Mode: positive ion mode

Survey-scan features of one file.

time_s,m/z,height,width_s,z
636,485.733,7.0e3,2,-
636,799.675,6.9e3,2,-
636,544.334,6.5e3,2,-
636,476.311,5.9e3,2,-
636,312.921,4.3e3,3,-
637,242.913,1.7e4,2,-
637,477.755,1.6e4,2,-
637,465.246,1.6e4,2,2
637,335.165,1.5e4,3,-
637,601.521,1.5e4,4,1
637,394.749,1.4e4,2,2
637,471.721,1.4e4,2,-
637,380.267,1.4e4,2,-
637,299.888,1.2e4,4,-
637,143.981,1.2e4,2,-
637,702.541,1.2e4,2,-
637,605.551,1.2e4,2,1
637,385.755,1.1e4,2,-
637,625.518,9.9e3,3,-
637,381.740,8.5e3,3,-
637,719.582,7.6e3,2,-
637,265.900,7.5e3,3,-
637,599.497,7.0e3,3,-
637,396.265,6.3e3,2,-
637,496.339,4.9e3,2,-
637,438.253,4.3e3,3,-
637,463.261,1.1e4,3,-
637,248.900,1.1e4,28,-
637,347.818,1.0e4,14,-
637,408.258,9.3e3,2,-
637,629.542,7.7e3,2,-
637,294.168,7.7e3,2,-
637,481.228,7.4e3,2,-
637,480.724,7.3e3,3,-
637,578.515,7.1e3,3,-
637,925.499,6.6e3,2,-
637,370.246,4.3e3,4,-
637,370.751,3.9e3,2,-
637,953.416,1.6e4,2,-
637,577.517,1.6e4,3,1
637,167.984,9.3e3,4,-
637,303.884,9.2e3,8,-
637,173.928,6.7e3,10,-
637,925.512,6.3e3,3,-
637,473.239,5.0e3,2,-
637,466.716,4.7e3,3,2
637,135.991,4.2e3,4,-
638,132.901,3.7e3,2,-
638,175.098,3.2e3,4,-
638,186.956,1.0e4,6,-
638,99.513,9.0e3,5,-
638,279.096,8.1e3,3,-
638,231.138,7.2e3,3,-
638,369.351,6.8e3,3,-
638,261.888,6.7e3,4,-
638,108.961,6.4e3,6,-
638,243.922,6.2e3,3,-
638,245.914,5.8e3,3,-
638,209.939,5.7e3,3,-
638,189.112,4.9e3,3,-
638,296.860,4.7e3,3,-
638,217.104,4.3e3,4,-
638,204.888,4.0e3,3,-
638,227.945,3.4e3,2,-
638,277.856,3.1e3,3,-
638,298.856,3.1e3,2,-
638,493.736,2.9e3,2,-
638,133.927,1.5e4,3,-
638,118.065,1.3e4,11,-
638,278.894,1.2e4,5,-
638,238.943,1.0e4,3,-
638,163.097,1.0e4,8,-
638,165.113,8.9e3,5,-
638,201.975,5.6e3,3,-
638,101.950,5.2e3,8,-
638,213.889,4.5e3,3,-
638,266.935,4.5e3,3,-
638,100.510,4.0e3,4,-
638,294.866,3.6e3,30,-
638,190.107,3.4e3,4,-
639,258.887,1.3e4,23,-
639,197.916,1.1e4,3,-
639,231.904,8.5e3,2,-
639,127.966,7.7e3,5,-
639,149.082,7.4e3,6,-
639,117.958,6.8e3,5,-
639,293.856,4.9e3,4,-
639,69.994,4.0e3,4,-
639,134.071,2.9e3,2,-
639,305.905,2.6e3,4,-
639,125.082,1.4e4,6,-
639,91.505,1.1e4,5,-
639,272.933,8.7e3,8,-
639,156.986,8.4e3,5,-
639,149.956,8.3e3,7,-
639,262.919,4.6e3,6,-
639,99.985,4.3e3,3,-
639,229.139,2.9e3,2,-
639,382.790,2.8e3,2,-
639,154.004,5.5e3,12,-
639,136.463,4.5e3,10,-
639,217.955,3.2e3,5,-
639,250.896,3.1e3,3,-
639,342.837,2.6e3,3,-
640,223.990,6.1e3,2,-
640,255.010,3.2e3,5,-
640,68.994,1.1e4,19,-
640,61.008,9.3e3,9,-
640,121.962,2.6e3,5,-
640,156.041,7.8e3,10,2
640,233.965,3.1e3,5,-
641,127.457,3.1e3,8,-
641,392.816,1.4e4,5,-
641,189.961,5.6e3,7,-
641,241.999,2.9e3,5,-
641,128.476,2.8e3,8,-
641,240.968,2.8e3,4,-
641,348.884,2.6e3,6,-
642,82.014,7.9e3,18,-
642,73.532,5.2e3,10,-
642,226.952,4.4e3,7,-
642,123.040,1.7e4,15,-
642,176.971,1.0e4,12,-
642,148.976,7.6e3,15,-
642,244.946,5.9e3,11,-
642,297.875,1.0e4,9,-
642,237.907,7.1e3,7,-
642,203.917,3.2e3,14,-
642,372.871,3.9e3,9,1
642,282.907,3.7e3,3,-
642,315.882,3.6e3,7,-
642,211.956,3.1e3,4,-
642,229.142,2.7e3,3,-
643,56.966,5.4e3,13,-
643,165.047,4.6e3,15,-
643,111.010,3.1e3,19,-
643,216.950,2.9e3,3,-
643,257.979,4.4e3,2,-
644,131.969,1.1e4,8,-
644,168.024,4.5e3,16,-
644,210.939,2.9e3,5,-
644,236.939,1.0e4,23,-
644,89.941,5.5e3,14,-
644,261.895,4.8e3,2,-
645,231.907,5.1e3,3,-
645,176.555,4.1e3,46,-
645,171.992,1.7e4,20,-
645,338.900,3.2e3,14,-
645,211.953,2.8e3,12,-
647,146.979,1.1e4,16,-
647,302.928,7.7e3,17,-
647,322.871,3.4e3,17,-
647,261.898,5.7e3,6,-
647,210.936,3.8e3,4,-
648,266.878,2.8e3,5,-
648,288.920,4.5e3,9,-
648,218.974,1.3e4,17,-
648,234.946,4.6e3,3,-
649,363.896,3.4e3,13,-
649,226.952,3.3e3,2,-
649,320.939,2.6e3,22,-
649,177.951,1.3e4,46,1
650,266.882,3.2e3,2,-
651,115.978,5.6e3,42,-
651,199.976,4.5e3,23,-
651,316.052,3.2e3,14,-
651,244.946,2.8e3,4,-
651,98.513,8.1e3,22,-
652,275.885,4.1e3,2,-
652,176.552,3.1e3,3,-
652,215.924,2.7e3,16,-
652,276.895,9.7e3,15,-
652,231.904,3.5e3,2,-
653,279.092,7.2e3,21,-
653,202.997,3.4e3,23,-
653,279.913,4.2e3,10,-
653,158.482,3.1e3,20,-
653,114.966,1.3e4,39,-
653,321.899,2.6e3,2,-
654,166.469,4.7e3,25,-
654,246.864,3.6e3,3,-
654,305.903,3.1e3,6,-
654,276.895,9.9e3,10,-
654,184.541,2.7e3,20,-
654,277.870,5.0e3,3,-
654,210.936,3.3e3,21,-
655,157.464,3.5e3,14,-
655,336.908,4.3e3,9,-
655,175.535,4.1e3,29,-
655,246.861,3.9e3,1,-
655,243.919,2.6e3,16,-
656,318.898,1.0e4,22,-
656,259.892,9.9e3,15,-
656,72.938,4.8e3,44,-
656,226.952,2.5e3,6,-
656,334.871,6.7e3,21,-
656,295.881,4.6e3,22,-
656,174.456,2.9e3,11,-
656,136.951,2.7e3,16,-
657,276.899,9.2e3,3,-
657,234.946,7.8e3,24,-
657,145.956,5.7e3,34,-
657,165.983,4.0e3,37,-
658,336.911,4.3e3,3,-
658,152.996,4.1e3,30,-
658,266.878,3.5e3,19,-
658,174.455,2.6e3,10,-
658,231.901,3.7e3,6,-
658,176.968,4.5e3,3,-
658,193.927,3.9e3,17,-
659,216.086,2.6e3,6,-
660,272.929,3.0e3,3,-
660,198.938,1.5e4,1,-
660,77.037,1.2e4,3,-
660,131.085,1.2e4,1,-
660,220.873,1.0e4,2,-
660,100.111,8.1e3,1,-
660,229.143,5.8e3,2,-
660,368.849,5.6e3,2,-
660,200.995,1.2e4,33,-
660,323.878,5.6e3,27,-
661,336.907,3.9e3,20,-
661,239.966,2.7e3,6,-
661,276.899,8.6e3,3,-
661,252.968,3.7e3,10,-
662,260.925,5.2e3,10,-
662,261.898,4.8e3,2,-
662,246.861,4.0e3,4,-
663,279.092,6.1e3,3,-
664,216.086,3.2e3,14,-
664,252.971,3.0e3,10,-
664,220.166,2.8e3,2,-
664,232.930,3.9e3,2,-
664,288.920,2.8e3,6,-
665,259.895,7.8e3,13,-
665,247.894,4.5e3,4,-
665,261.898,5.0e3,6,-
665,155.977,4.7e3,8,-
665,232.927,3.7e3,2,-
665,246.864,3.6e3,1,-
666,277.867,4.6e3,5,-
666,176.968,4.4e3,3,-
667,305.899,5.6e3,30,-
668,248.900,5.5e3,3,-
668,257.975,3.3e3,6,-
668,321.894,3.0e3,15,-
669,306.931,2.6e3,24,-
670,355.043,4.7e3,3,-
670,277.860,3.5e3,8,-
670,279.096,6.1e3,2,-
670,272.929,3.4e3,7,-
671,248.904,5.2e3,3,-
671,247.894,4.0e3,3,-
671,290.945,3.9e3,18,-
671,279.092,5.6e3,4,-
671,247.891,4.5e3,16,-
671,232.930,4.3e3,6,-
672,276.899,5.7e3,2,-
672,355.038,4.7e3,24,-
672,220.169,3.4e3,7,-
672,261.898,4.5e3,5,-
672,186.958,3.0e3,2,-
673,193.932,2.8e3,2,-
673,239.969,2.6e3,2,-
674,248.897,4.5e3,3,-
675,279.096,5.4e3,2,1
675,355.043,3.8e3,3,-
676,260.922,4.2e3,3,-
676,276.895,5.6e3,3,-
676,295.881,2.8e3,17,-
676,216.089,3.1e3,2,-
676,155.977,4.0e3,3,-
677,232.930,4.3e3,4,-
677,220.166,3.6e3,7,-
677,145.005,2.8e3,4,-
678,241.979,2.9e3,6,-
678,132.903,3.0e3,37,-
678,314.013,2.6e3,42,-
679,259.892,4.0e3,3,-
679,220.169,3.8e3,5,-
679,272.936,3.1e3,3,-
679,145.000,3.1e3,6,-
679,216.086,3.2e3,8,-
680,276.895,4.6e3,3,-
680,232.927,4.5e3,3,-
680,288.920,2.6e3,7,-
681,260.925,4.2e3,7,-
682,145.002,3.5e3,7,-
682,272.933,3.4e3,3,-
682,255.010,2.8e3,4,-
682,218.977,4.6e3,6,-
682,261.898,3.9e3,8,-
682,273.951,1.3e4,34,-
682,279.907,4.0e3,3,-
683,247.894,3.8e3,2,-
683,274.961,2.6e3,8,-
683,248.897,3.6e3,2,-
684,279.092,5.7e3,3,-
684,220.166,4.3e3,7,-
685,234.943,2.9e3,3,-
685,169.048,2.7e3,3,-
686,241.979,3.2e3,4,-
686,247.891,3.8e3,3,-
686,260.925,4.0e3,4,-
687,237.074,4.2e3,21,-
687,247.894,3.8e3,4,-
687,126.989,3.9e3,2,-
688,279.903,4.4e3,5,-
689,255.006,2.7e3,2,-
689,260.922,3.6e3,5,-
690,279.907,4.3e3,4,-
690,198.939,1.6e4,1,-
690,188.919,1.3e4,2,-
690,100.111,1.2e4,1,-
690,231.907,1.1e4,7,-
690,350.833,9.6e3,1,-
690,368.844,6.4e3,2,-
690,229.142,3.6e3,11,-
690,192.939,3.6e3,3,-
690,357.076,3.0e3,24,-
691,272.933,4.0e3,4,-
692,219.899,4.6e3,9,-
692,274.961,2.7e3,3,-
694,220.166,4.3e3,12,-
694,126.996,3.3e3,2,-
695,255.010,3.2e3,2,-
695,272.933,4.1e3,7,-
696,126.991,3.9e3,3,-
696,220.023,4.7e3,27,-
696,248.904,2.9e3,2,-
697,247.894,3.3e3,2,-
697,176.554,3.7e3,19,-
697,145.000,3.4e3,14,-
698,273.951,1.3e4,3,-
698,169.045,2.8e3,65,-
698,146.976,3.3e3,12,-
699,255.010,2.9e3,4,-
700,247.891,3.4e3,3,-
700,260.922,3.4e3,6,-
700,237.077,4.6e3,3,-
701,255.006,3.2e3,3,-
701,176.974,3.0e3,8,-
701,145.005,3.4e3,8,-
702,126.990,3.8e3,10,-
702,355.036,2.7e3,3,-
703,126.994,3.8e3,3,-
704,273.951,1.3e4,2,-
704,309.936,2.6e3,21,-
704,220.023,5.5e3,9,-
704,176.557,3.7e3,3,-
705,145.001,3.3e3,3,-
705,247.891,3.1e3,13,-
705,220.169,4.5e3,2,-
705,260.922,3.0e3,2,-
706,176.553,3.7e3,5,-
707,274.961,2.9e3,12,-
707,220.026,5.1e3,2,-
708,216.086,3.3e3,21,-
709,257.975,5.4e3,12,-
709,219.899,4.1e3,8,-
709,232.930,5.9e3,7,-
709,126.994,4.2e3,2,-
709,200.992,3.5e3,4,-
709,260.925,3.1e3,7,-
710,272.933,4.1e3,5,-
710,146.978,3.5e3,2,-
710,145.000,3.6e3,5,-
711,237.074,4.5e3,19,-
711,248.900,2.8e3,2,-
712,241.979,3.6e3,5,-
712,219.896,3.5e3,5,-
713,145.004,3.9e3,4,-
714,273.951,1.3e4,4,-
714,218.977,3.8e3,2,-
715,279.907,4.0e3,6,-
715,126.990,3.7e3,6,-
716,255.010,3.6e3,9,-
716,232.930,5.7e3,3,-
716,272.933,4.0e3,3,-
716,241.983,3.3e3,3,-
716,247.894,2.8e3,3,-
